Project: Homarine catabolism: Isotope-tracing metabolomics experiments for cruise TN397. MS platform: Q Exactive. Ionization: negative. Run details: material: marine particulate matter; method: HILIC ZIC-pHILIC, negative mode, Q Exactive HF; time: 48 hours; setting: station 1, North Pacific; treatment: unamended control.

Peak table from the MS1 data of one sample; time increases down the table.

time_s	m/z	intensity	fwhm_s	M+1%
221	119.0241	1.9e5	6	-
221	94.0288	1.7e5	19	-
221	146.0352	1.7e5	6	-
221	152.0458	1.6e5	6	-
221	120.0194	1.5e5	6	-
221	96.0080	1.5e5	6	-
221	117.0196	1.4e5	10	-
221	122.0238	1.4e5	15	-
221	135.0303	1.3e5	12	-
221	179.0570	1.2e5	5	-
221	166.0617	1.2e5	26	-
221	93.0196	1.1e5	5	-
221	213.0892	1.1e5	19	-
221	147.0305	9.9e4	27	-
221	178.0617	9.7e4	15	-
221	176.0573	9.6e4	17	-
221	154.0615	8.6e4	17	-
221	143.0354	8.6e4	60	-
221	191.0572	7.8e4	5	-
221	96.0444	6.8e4	27	-
221	116.0343	6.0e4	14	-
221	141.0661	5.7e4	10	-
222	84.9501	2.5e5	8	-
222	196.0625	8.1e4	21	-
222	128.0344	7.5e4	46	-
222	61.0046	7.0e4	20	-
222	96.0193	6.2e4	10	-
222	152.0822	5.0e4	17	-
224	221.1546	4.4e4	15	-
226	151.0392	4.3e4	22	-
227	155.0012	1.4e5	13	-
227	115.0291	1.3e5	17	-
227	169.0513	8.8e4	18	-
227	176.0824	8.2e4	40	-
227	82.9599	7.7e4	99	-
227	108.0445	6.4e4	20	-
227	139.9372	4.7e4	8	-
228	104.0244	1.8e5	25	-
228	184.0624	1.6e5	11	-
228	80.0243	1.3e5	5	-
228	188.0574	1.0e5	16	-
228	203.0935	9.7e4	23	-
228	178.0265	8.7e4	18	-
228	199.0735	8.2e4	19	-
228	150.0301	8.0e4	21	-
228	137.0541	6.1e4	18	-
228	243.1001	5.8e4	12	-
228	249.0982	5.7e4	25	-
228	125.0541	5.1e4	6	-
228	238.1280	4.4e4	6	-
229	103.0390	4.1e5	22	-
229	87.0076	2.5e5	33	-
229	213.0891	1.1e5	17	-
229	61.0271	1.1e5	25	-
229	158.0717	1.0e5	21	-
229	235.1213	9.4e4	124	-
229	174.0667	8.9e4	14	-
229	131.0435	6.1e4	20	-
230	83.0433	7.0e4	29	-
230	134.0544	5.5e4	17	-
230	151.0505	5.4e4	9	-
231	61.0011	5.0e5	8	-
231	125.0711	7.5e4	25	-
231	156.0560	9.8e4	53	-
231	199.1701	7.2e4	33	-
231	111.0078	7.1e4	30	-
231	95.9750	5.5e4	8	-
231	228.0697	5.2e4	15	-
231	93.0003	4.6e4	7	-
233	171.0670	4.1e5	71	-
233	177.0777	2.9e5	25	-
233	101.0597	2.7e5	344	-
233	161.0826	2.6e5	10	-
233	173.0827	2.3e5	63	-
233	135.0555	1.7e5	33	-
233	216.0890	1.3e5	17	-
233	210.0785	1.0e5	30	-
233	187.0734	7.7e4	39	-
233	116.9335	6.3e4	22	-
233	205.0725	5.7e4	8	-
233	144.0559	2.5e5	28	-
233	164.0823	1.2e5	22	-
233	170.0467	6.7e4	5	-
233	230.1048	6.5e4	28	-
233	122.0543	5.1e4	8	-
233	200.0573	4.6e4	6	-
234	91.0210	3.6e5	34	-
234	61.0362	8.0e4	9	-
234	237.0894	6.0e4	7	-
234	187.1085	5.1e4	8	-
234	97.9633	4.9e4	7	-
234	226.9648	4.7e4	6	-
235	134.0463	7.9e4	24	-
235	293.1767	4.7e4	16	-
236	117.9277	5.8e4	7	-
236	194.9056	5.6e4	27	-
237	213.0737	8.7e4	7	-
237	228.0889	7.2e4	27	-
238	82.0481	5.3e4	12	-
238	109.9410	4.0e4	11	-
238	201.0890	4.0e4	5	-
239	99.0553	4.6e4	7	-
239	112.9846	4.0e4	9	-
240	113.0234	4.2e4	8	-
241	99.0077	4.6e4	7	-
242	115.0391	3.8e5	35	-
242	114.9350	6.9e4	7	-
242	88.9870	4.6e4	9	-
243	112.0142	5.3e4	20	-
244	214.0805	1.2e5	31	-
244	149.0826	6.2e4	10	-
244	80.9157	6.0e4	19	-
244	134.8937	5.7e4	31	-
244	132.0195	5.4e4	8	-
244	61.0271	9.2e4	13	-
244	174.9369	8.2e4	63	-
244	88.0393	5.6e4	14	-
245	91.0390	4.6e4	12	-
246	129.0184	1.5e5	68	-
246	61.0364	1.1e5	18	-
247	213.0737	9.1e4	6	-
247	213.0888	6.9e4	5	-
248	96.9838	7.3e4	9	-
248	99.0441	5.7e4	8	-
248	205.0722	4.9e4	6	-
248	123.0303	4.3e4	8	-
249	96.9763	2.3e5	44	-
249	96.0444	5.5e4	14	-
250	114.9352	9.5e4	13	-
250	95.9750	5.1e4	15	-
251	122.0350	4.0e5	20	-
251	146.0464	7.7e4	14	-
251	155.0356	7.7e4	22	-
252	213.0886	7.6e4	11	-
252	117.0196	7.3e4	19	-
252	196.0625	5.7e4	7	-
252	117.0448	5.5e4	6	-
253	207.0660	9.2e4	29	-
254	61.0175	3.5e5	8	-
255	336.3278	6.3e4	27	-
255	113.0234	4.4e4	18	-
256	139.9372	5.3e4	7	-
256	226.9649	4.6e4	17	-
257	182.9964	8.7e4	14	-
257	151.0505	5.0e4	17	-
257	158.0547	4.6e4	9	-
257	227.1051	4.0e4	15	-
259	164.0711	6.0e4	8	-
260	61.0361	1.0e5	21	-
260	164.0459	5.4e4	22	-
260	249.0982	5.0e4	20	-
261	166.0617	6.7e4	7	-
261	125.0711	6.5e4	24	-
262	203.0934	4.6e4	14	-
262	95.9750	4.5e4	12	-
262	78.9177	4.5e4	10	-
262	90.9702	4.3e4	11	-
263	93.0277	6.8e4	21	-
263	68.0243	6.1e4	10	-
264	187.0733	5.3e4	10	-
264	137.0541	4.3e4	8	-
265	96.9837	7.6e4	23	-
265	96.0193	5.8e4	13	-
265	85.0032	5.1e4	9	-
265	169.0514	5.1e4	10	-
265	150.0301	5.0e4	13	-
265	121.0591	4.9e4	18	-
265	80.9157	4.8e4	8	-
265	107.0604	4.4e4	5	-
266	119.0354	1.1e5	8	-
266	94.0036	9.8e4	10	-
266	213.0891	9.4e4	6	-
266	146.0545	9.3e4	18	-
266	93.0196	8.7e4	8	-
266	143.0355	8.4e4	11	-
266	191.0933	8.2e4	21	-
266	122.0543	7.8e4	14	-
266	147.0304	7.5e4	24	-
266	101.0346	7.4e4	31	-
266	80.0242	6.0e4	11	-
266	154.0615	5.5e4	5	-
266	124.0588	4.9e4	7	-
266	119.0480	4.7e4	9	-
266	139.9372	4.5e4	5	-
266	126.0300	4.4e4	9	-
267	239.1401	4.9e4	8	-
268	178.0616	5.8e4	11	-
268	96.9087	5.1e4	7	-
268	238.1280	4.9e4	6	-
269	61.0175	4.0e5	5	-
269	114.9353	1.1e5	20	-
272	293.1765	6.3e4	6	-
273	146.9652	9.3e4	18	-
273	336.3278	6.5e4	72	-
274	61.0275	9.0e4	7	-
275	214.0803	1.1e5	26	-
276	94.0036	1.0e5	6	-
276	150.0301	8.1e4	8	-
276	126.0663	6.0e4	6	-
276	179.0568	5.8e4	5	-
